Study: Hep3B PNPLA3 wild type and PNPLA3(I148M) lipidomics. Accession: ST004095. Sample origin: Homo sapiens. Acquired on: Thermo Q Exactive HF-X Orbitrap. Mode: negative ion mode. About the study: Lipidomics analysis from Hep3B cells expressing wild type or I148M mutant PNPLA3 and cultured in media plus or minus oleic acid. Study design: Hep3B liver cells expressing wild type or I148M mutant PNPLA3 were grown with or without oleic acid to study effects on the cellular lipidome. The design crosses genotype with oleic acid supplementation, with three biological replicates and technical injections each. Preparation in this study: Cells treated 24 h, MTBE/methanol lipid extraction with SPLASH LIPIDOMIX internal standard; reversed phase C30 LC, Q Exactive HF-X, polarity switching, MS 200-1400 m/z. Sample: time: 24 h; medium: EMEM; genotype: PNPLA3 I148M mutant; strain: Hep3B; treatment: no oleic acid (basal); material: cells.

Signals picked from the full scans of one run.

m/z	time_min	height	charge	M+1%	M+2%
549.2978	14.07	3.6e4	-	-	-
862.5585	14.09	3.3e5	1	53	-
776.5452	14.09	2.4e5	-	-	-
930.5461	14.09	1.1e5	1	64	-
719.5863	14.09	6.4e4	-	-	-
250.9645	14.09	5.0e4	-	-	-
662.5736	14.10	2.1e5	1	40	-
730.5645	14.10	1.9e5	1	53	14
736.5848	14.10	8.4e4	-	-	-
647.4659	14.10	6.9e4	1	44	-
752.5612	14.10	6.1e4	-	-	-
1066.6722	14.10	6.0e4	1	64	-
924.5295	14.10	6.0e4	-	-	-
891.5970	14.12	3.2e5	1	65	21
737.5807	14.12	6.4e4	1	43	-
792.6070	14.12	6.3e4	-	-	-
1075.8847	14.12	4.4e4	1	59	-
992.5160	14.12	3.8e4	-	-	-
914.6413	14.12	3.8e4	-	-	-
762.6010	14.14	2.3e5	-	-	-
898.5138	14.14	1.1e5	1	43	-
966.5006	14.14	9.0e4	1	35	-
742.6320	14.14	7.2e4	1	54	-
860.5909	14.14	6.3e4	1	47	-
1465.8358	14.14	5.9e4	1	78	39
882.5424	14.14	5.3e4	1	68	-
1040.5047	14.14	5.2e4	1	59	-
629.4435	14.14	4.4e4	-	-	-
665.6206	14.14	4.3e4	-	-	-
1102.4755	14.14	3.8e4	-	-	-
852.5187	14.14	3.5e4	-	-	-
1397.8521	14.15	3.4e5	1	85	33
1164.7626	14.15	3.0e5	1	67	22
904.5306	14.15	2.2e5	1	52	-
1095.8532	14.15	2.0e5	1	63	-
972.5174	14.15	1.1e5	1	48	-
816.6114	14.15	1.1e5	-	-	-
1351.8453	14.15	1.1e5	1	92	32
657.4749	14.15	5.9e4	1	42	-
230.9313	14.15	4.2e4	-	-	-
1024.6615	14.17	2.9e5	1	57	22
865.5802	14.17	1.6e5	-	-	-
204.9399	14.17	5.7e4	-	-	-
1464.8938	14.17	5.5e4	-	-	-
234.9292	14.17	4.4e4	-	-	-
1034.4879	14.17	4.0e4	1	78	-
288.9365	14.18	5.2e4	-	-	-
685.5060	14.18	3.7e4	-	-	-
894.6282	14.18	3.5e4	-	-	-
626.5284	14.20	1.4e5	1	34	34
653.5483	14.20	1.3e5	1	41	-
750.5309	14.20	8.4e4	1	57	-
844.6083	14.21	3.5e5	1	48	37
590.5514	14.21	9.7e4	1	61	-
991.6579	14.21	8.3e4	1	50	-
932.6391	14.21	4.2e4	1	65	-
826.6411	14.23	2.1e5	1	61	19
897.6321	14.23	1.7e5	1	52	12
1196.7884	14.23	1.0e5	1	77	28
842.6351	14.23	5.5e4	1	66	-
934.6536	14.23	4.9e4	-	-	-
769.6247	14.24	9.6e4	-	-	-
1367.8394	14.24	7.0e4	1	84	-
1468.8888	14.24	5.2e4	1	63	-
840.6130	14.26	1.7e5	1	49	-
676.5563	14.26	4.6e4	-	-	-
943.6266	14.26	3.6e4	-	-	-
871.6165	14.27	2.5e5	1	50	-
870.6221	14.27	1.0e5	-	-	-
510.4977	14.27	3.9e4	-	-	-
888.5738	14.29	2.3e5	1	60	18
783.5745	14.29	8.5e4	-	-	-
956.5615	14.29	6.9e4	-	-	-
950.5429	14.29	4.4e4	-	-	-
868.6113	14.30	1.6e5	1	52	-
673.4818	14.30	9.8e4	-	-	-
498.1535	14.30	3.9e4	-	-	-
1261.8146	14.32	1.3e5	1	96	-
1265.8095	14.32	1.3e5	1	57	-
754.6203	14.32	1.1e5	-	-	-
939.6052	14.32	6.9e4	-	-	-
482.3360	14.32	5.0e4	-	-	-
232.9309	14.32	4.3e4	-	-	-
833.0469	14.32	3.8e4	-	-	-
908.6388	14.33	3.5e5	1	58	25
786.5275	14.33	1.3e5	1	42	-
906.5461	14.33	9.3e4	-	-	-
906.6226	14.33	8.1e4	1	56	-
743.6048	14.35	1.7e5	-	-	-
688.5883	14.35	9.7e4	1	50	-
674.4855	14.35	5.8e4	-	-	-
581.1385	14.35	4.1e4	-	-	-
818.5922	14.36	2.5e5	1	41	-
994.5971	14.36	7.8e4	-	-	-
727.6478	14.36	7.8e4	-	-	-
767.6074	14.36	7.1e4	-	-	-
537.5253	14.36	6.4e4	-	-	-
926.6103	14.38	3.6e5	1	57	16
942.5670	14.38	1.1e5	1	52	-
662.5726	14.38	9.3e4	-	-	-
1644.2686	14.38	7.2e4	-	-	-
227.0922	14.38	5.6e4	-	-	-
832.1799	14.38	5.1e4	-	-	-
1138.7474	14.39	1.5e5	1	97	-
710.6500	14.39	1.2e5	-	-	-
796.5672	14.39	1.0e5	-	-	-
1558.1761	14.39	9.3e4	-	-	-
936.5507	14.39	9.0e4	1	81	-
1007.8963	14.39	6.7e4	-	-	-
214.4646	14.41	1.7e5	-	-	-
861.6327	14.42	1.7e5	-	-	-
1506.1471	14.42	1.7e5	1	72	44
738.6714	14.42	1.5e5	-	-	-
948.5175	14.42	1.3e5	1	86	-
750.5118	14.42	1.2e5	-	-	-
828.5168	14.42	1.1e5	-	-	-
1513.1025	14.42	8.3e4	-	-	-
739.6604	14.42	8.0e4	-	-	-
866.6287	14.42	7.4e4	-	-	-
874.5133	14.43	3.1e5	1	55	-
1490.1154	14.43	2.2e5	1	85	-
924.6499	14.43	2.2e5	1	34	-
858.5444	14.43	1.5e5	1	45	-
920.6443	14.43	1.2e5	1	44	-
1594.1973	14.43	1.2e5	1	59	-
991.6351	14.43	9.8e4	-	-	-
985.6170	14.43	9.0e4	-	-	-
1559.1804	14.43	8.7e4	-	-	-
774.5923	14.43	7.5e4	-	-	-
803.5825	14.43	7.5e4	-	-	-
1031.5561	14.43	7.2e4	-	-	-
302.8315	14.43	6.7e4	-	-	-
1622.2211	14.43	6.3e4	-	-	-
810.6028	14.43	6.0e4	-	-	-
208.4028	14.43	4.4e4	-	-	-
795.6361	14.45	3.4e5	1	31	-
799.6094	14.45	1.4e5	-	-	-
481.3323	14.45	1.2e5	1	36	-
1600.1484	14.45	1.0e5	1	122	-
680.5462	14.45	9.3e4	-	-	-
1555.2149	14.45	7.7e4	1	93	-
1010.4894	14.45	6.2e4	-	-	-
802.5161	14.45	6.1e4	-	-	-
297.1620	14.45	5.4e4	-	-	-
1532.1625	14.47	2.8e5	1	104	58
1620.2159	14.47	1.4e5	-	-	-
612.5582	14.47	1.3e5	-	-	-
946.5872	14.47	1.0e5	-	-	-
454.4348	14.47	9.6e4	-	-	-
850.6011	14.47	7.1e4	-	-	-
714.5443	14.47	6.6e4	-	-	-
647.4659	14.47	5.5e4	-	-	-
215.1285	14.47	3.7e4	-	-	-
773.5870	14.48	3.0e5	-	-	-
917.6148	14.48	2.9e5	1	40	-
888.5741	14.48	2.0e5	-	-	-
942.5004	14.48	1.1e5	1	53	-
868.6119	14.48	9.2e4	-	-	-
970.5885	14.48	7.6e4	-	-	-
751.5290	14.48	7.4e4	-	-	-
511.4732	14.48	7.2e4	-	-	-
829.5267	14.48	6.9e4	-	-	-
248.9525	14.48	6.5e4	-	-	-
208.1572	14.48	6.3e4	-	-	-
797.5657	14.48	6.3e4	-	-	-
794.6322	14.49	3.4e5	-	-	-
1449.8435	14.49	1.3e5	1	62	-
829.5966	14.49	7.5e4	-	-	-
302.8285	14.49	6.9e4	-	-	-
850.5583	14.49	6.8e4	-	-	-
1050.6773	14.49	6.8e4	-	-	-
939.6072	14.49	5.6e4	-	-	-
984.5564	14.49	5.4e4	-	-	-
956.5612	14.49	5.1e4	-	-	-
777.6344	14.51	1.8e5	-	-	-
1096.8566	14.51	1.5e5	1	41	-
849.5981	14.51	1.2e5	-	-	-
214.4612	14.51	1.2e5	-	-	-
694.5996	14.51	1.2e5	1	47	-
1030.5524	14.51	1.0e5	-	-	-
839.6538	14.51	8.6e4	-	-	-
742.6326	14.51	7.8e4	-	-	-
208.1518	14.51	6.4e4	-	-	-
1643.2692	14.51	5.7e4	-	-	-
1621.2181	14.52	1.4e5	-	-	-
1148.7683	14.52	1.4e5	1	54	32
916.5689	14.52	1.0e5	-	-	-
1262.7579	14.52	1.0e5	1	97	-
825.6486	14.52	8.7e4	-	-	-
1098.5398	14.52	7.1e4	-	-	-
936.5495	14.52	4.6e4	-	-	-
864.6134	14.52	3.9e4	-	-	-
962.5656	14.54	2.1e5	1	61	22
811.5817	14.54	1.0e5	-	-	-
1335.8488	14.54	7.0e4	1	85	-
910.6445	14.54	6.2e4	-	-	-
890.5944	14.55	2.5e5	1	45	-
679.5516	14.55	9.3e4	-	-	-
1037.5732	14.55	8.3e4	-	-	-
1104.5575	14.55	7.1e4	1	49	-
1014.5763	14.55	5.6e4	-	-	-
834.0473	14.55	5.1e4	-	-	-
789.5491	14.55	4.9e4	-	-	-
1166.5268	14.55	4.7e4	-	-	-
943.5694	14.55	4.6e4	-	-	-
968.5821	14.57	3.6e5	1	54	-
688.5888	14.57	2.0e5	1	48	-
947.5901	14.57	5.8e4	-	-	-
824.5826	14.57	5.6e4	-	-	-
626.5476	14.57	4.1e4	-	-	-
792.5756	14.57	3.9e4	-	-	-
846.6003	14.58	2.3e5	1	57	-
870.6222	14.58	8.1e4	-	-	-
854.5918	14.58	6.3e4	-	-	-
845.6088	14.58	5.5e4	-	-	-
1099.5436	14.58	4.3e4	-	-	-
756.5783	14.60	1.4e5	1	57	-
917.5747	14.60	5.6e4	-	-	-
733.5595	14.60	5.3e4	-	-	-
242.9945	14.60	4.8e4	-	-	-
834.5354	14.60	4.1e4	-	-	-
918.6428	14.60	3.6e4	-	-	-
1036.5693	14.62	1.4e5	-	-	-
764.5583	14.62	1.2e5	1	74	-
892.6048	14.62	7.6e4	-	-	-
1452.8934	14.62	7.4e4	1	102	-
811.5354	14.62	3.7e4	-	-	-
776.5451	14.63	1.9e5	-	-	-
832.1774	14.63	5.7e4	-	-	-
650.5171	14.63	4.5e4	-	-	-
757.6465	14.63	3.8e4	-	-	-
852.6572	14.64	1.5e5	-	-	-
778.6367	14.64	1.0e5	1	32	68
708.6155	14.64	8.2e4	-	-	-
776.6021	14.64	6.2e4	-	-	-
1007.8964	14.64	4.0e4	-	-	-
862.5583	14.66	3.3e5	1	47	21
1164.7624	14.66	2.0e5	1	55	-
898.6354	14.66	1.8e5	1	33	-
894.6294	14.66	1.5e5	1	72	26
769.6211	14.67	1.9e5	1	47	-
736.5717	14.67	1.0e5	1	73	-
930.5464	14.69	8.9e4	1	50	-
650.5730	14.69	6.8e4	-	-	-
668.5843	14.69	6.1e4	-	-	-
718.5620	14.69	5.5e4	-	-	-
966.6231	14.69	5.5e4	-	-	-
924.5282	14.69	5.0e4	-	-	-
629.4432	14.69	4.7e4	-	-	-
462.3226	14.69	3.8e4	-	-	-
897.6318	14.70	3.4e5	-	-	-
1423.8279	14.70	1.3e5	1	113	44
1397.8529	14.70	9.9e4	1	73	41
685.5897	14.70	4.8e4	-	-	-
777.5490	14.72	9.4e4	-	-	-
1032.7210	14.73	3.2e5	1	61	27
1322.3283	14.73	5.4e4	1	76	-
1321.3269	14.73	3.6e4	-	-	-
882.6235	14.75	2.4e5	-	-	-
842.5917	14.75	2.0e5	1	74	-
1249.8150	14.75	1.9e5	1	72	29
1168.7572	14.75	1.4e5	1	62	34
965.6205	14.75	7.8e4	-	-	-
943.6265	14.75	3.9e4	-	-	-
624.5575	14.76	2.2e5	1	48	-
680.5455	14.76	8.0e4	1	53	-
732.5549	14.76	7.3e4	1	43	-
959.6024	14.76	4.9e4	-	-	-
275.0763	14.76	4.8e4	-	-	-
612.5576	14.78	9.4e4	1	44	-
1033.6079	14.78	3.9e4	-	-	-
692.5451	14.79	2.5e5	1	39	-
876.6250	14.79	1.4e5	1	45	25
884.6374	14.81	1.7e5	-	-	-
1305.8407	14.81	5.4e4	1	81	-
986.7153	14.81	4.7e4	1	73	-
1100.7071	14.81	3.9e4	-	-	-
666.5101	14.81	3.7e4	-	-	-
886.6443	14.81	3.6e4	-	-	-
657.4748	14.84	7.2e4	-	-	-
1309.8352	14.84	6.8e4	1	74	31
803.5891	14.85	3.4e5	-	-	-
300.0964	14.85	1.2e5	-	-	-
1002.7106	14.85	7.7e4	1	64	-
871.5783	14.85	5.8e4	-	-	-
750.5862	14.85	5.5e4	-	-	-
682.5987	14.85	4.4e4	-	-	-
202.9392	14.85	3.8e4	-	-	-
1219.8032	14.87	6.1e4	1	78	-
222.8778	14.88	9.8e4	-	-	-
219.8782	14.88	7.2e4	-	-	-
1246.7649	14.90	3.1e5	1	81	30
676.5887	14.90	2.8e5	1	46	8
866.5904	14.90	1.8e5	1	58	23
744.5814	14.90	1.8e5	-	-	-
1132.7717	14.90	1.2e5	1	79	30
220.8771	14.90	7.2e4	-	-	-
820.6100	14.91	1.3e5	-	-	-
1168.7524	14.91	1.2e5	-	-	-
1314.7511	14.91	9.9e4	1	64	27
875.6862	14.91	6.2e4	1	75	-
218.8775	14.91	5.4e4	-	-	-
1170.7555	14.91	4.0e4	1	51	-
314.1122	14.91	3.7e4	-	-	-
1038.6771	14.93	8.7e4	1	60	-
805.6434	14.95	1.7e5	1	40	-
782.5712	14.95	6.5e4	1	48	-
224.8800	14.95	5.5e4	-	-	-
892.6066	14.96	8.4e4	1	59	-
821.6137	14.96	7.3e4	-	-	-
840.6575	14.98	3.3e5	1	59	15
774.5875	14.98	6.6e4	1	47	-
706.5999	14.98	4.0e4	1	40	-
401.0825	14.98	4.0e4	-	-	-
872.6837	14.99	1.9e5	1	53	15
838.5585	14.99	1.2e5	1	52	18
221.8784	14.99	4.2e4	-	-	-
227.9816	14.99	3.8e4	-	-	-
212.9644	14.99	3.7e4	-	-	-
1161.7358	15.01	7.8e4	1	68	29
906.5458	15.01	4.5e4	1	50	-
866.6308	15.02	6.5e4	-	-	-
1006.7051	15.02	4.7e4	-	-	-
1449.8446	15.04	8.7e4	1	84	39
783.6376	15.04	7.0e4	1	56	-
725.5011	15.04	5.2e4	-	-	-
870.5641	15.05	5.4e4	1	65	-
718.5626	15.05	3.8e4	-	-	-
528.4699	15.07	6.4e4	-	-	-
309.1712	15.07	4.8e4	-	-	-
1194.7737	15.08	3.0e5	1	64	37
911.6482	15.08	1.6e5	1	56	17
650.5729	15.08	1.3e5	1	42	-
726.6251	15.08	1.0e5	1	64	-
1347.8122	15.08	9.0e4	1	76	-
274.9769	15.08	4.8e4	-	-	-
657.5128	15.10	1.5e5	1	43	-
784.5866	15.10	1.3e5	1	50	-
555.4983	15.10	1.0e5	-	-	-
794.6149	15.10	6.7e4	-	-	-
239.0922	15.10	6.2e4	-	-	-
271.2280	15.10	6.1e4	-	-	-
242.1761	15.10	5.5e4	-	-	-
1148.7734	15.10	5.2e4	-	-	-
255.2328	15.10	4.7e4	-	-	-
1271.7660	15.10	4.3e4	1	67	-
1415.8007	15.10	4.3e4	-	-	-
680.6199	15.10	4.1e4	1	70	-
283.1916	15.10	4.1e4	-	-	-
527.3379	15.10	4.0e4	-	-	-
556.8811	15.10	3.7e4	-	-	-
232.9863	15.12	2.7e5	-	-	-
453.4313	15.12	2.6e5	1	37	-
481.3324	15.12	2.0e5	1	37	-
1106.7559	15.12	1.4e5	1	68	29
221.1544	15.12	8.4e4	-	-	-
362.9412	15.12	7.5e4	-	-	-
1142.7347	15.12	7.3e4	1	68	62
297.2434	15.12	6.6e4	-	-	-
629.4922	15.12	6.5e4	-	-	-
979.6343	15.12	6.3e4	1	59	-
582.8803	15.12	6.0e4	-	-	-
313.2385	15.12	5.9e4	-	-	-
204.9702	15.12	5.8e4	-	-	-
455.4107	15.12	5.1e4	-	-	-
269.2122	15.12	5.0e4	-	-	-
565.5565	15.12	5.0e4	1	48	-
211.0972	15.12	4.9e4	-	-	-
212.8814	15.12	4.7e4	-	-	-
630.4954	15.12	4.6e4	-	-	-
283.2644	15.12	4.6e4	-	-	-
682.5992	15.12	4.5e4	1	67	-
426.4036	15.12	4.5e4	-	-	-
513.4512	15.12	4.4e4	-	-	-
409.3112	15.12	4.2e4	-	-	-
832.6459	15.12	4.1e4	-	-	-
336.9416	15.12	4.0e4	-	-	-
1193.7899	15.12	4.0e4	-	-	-
538.5289	15.12	4.0e4	-	-	-
761.6061	15.12	3.9e4	-	-	-
462.3224	15.12	3.7e4	-	-	-
493.4630	15.12	3.6e4	-	-	-
1008.9010	15.12	3.6e4	-	-	-
1220.7494	15.13	3.6e5	1	69	28
316.9477	15.13	2.7e5	-	-	-
378.9184	15.13	1.9e5	-	-	-
683.5277	15.13	1.6e5	1	37	-
527.4669	15.13	1.5e5	-	-	-
452.9228	15.13	1.3e5	-	-	-
499.4355	15.13	1.3e5	1	29	-
1288.7363	15.13	1.1e5	1	63	-
473.2827	15.13	9.9e4	1	34	-
514.8931	15.13	9.6e4	-	-	-
277.1444	15.13	8.2e4	-	-	-
656.5130	15.13	7.1e4	-	-	-
551.5409	15.13	6.5e4	1	37	-
210.8837	15.13	5.9e4	-	-	-
748.6184	15.13	5.9e4	-	-	-
611.5630	15.13	5.4e4	-	-	-
650.8688	15.13	5.0e4	-	-	-
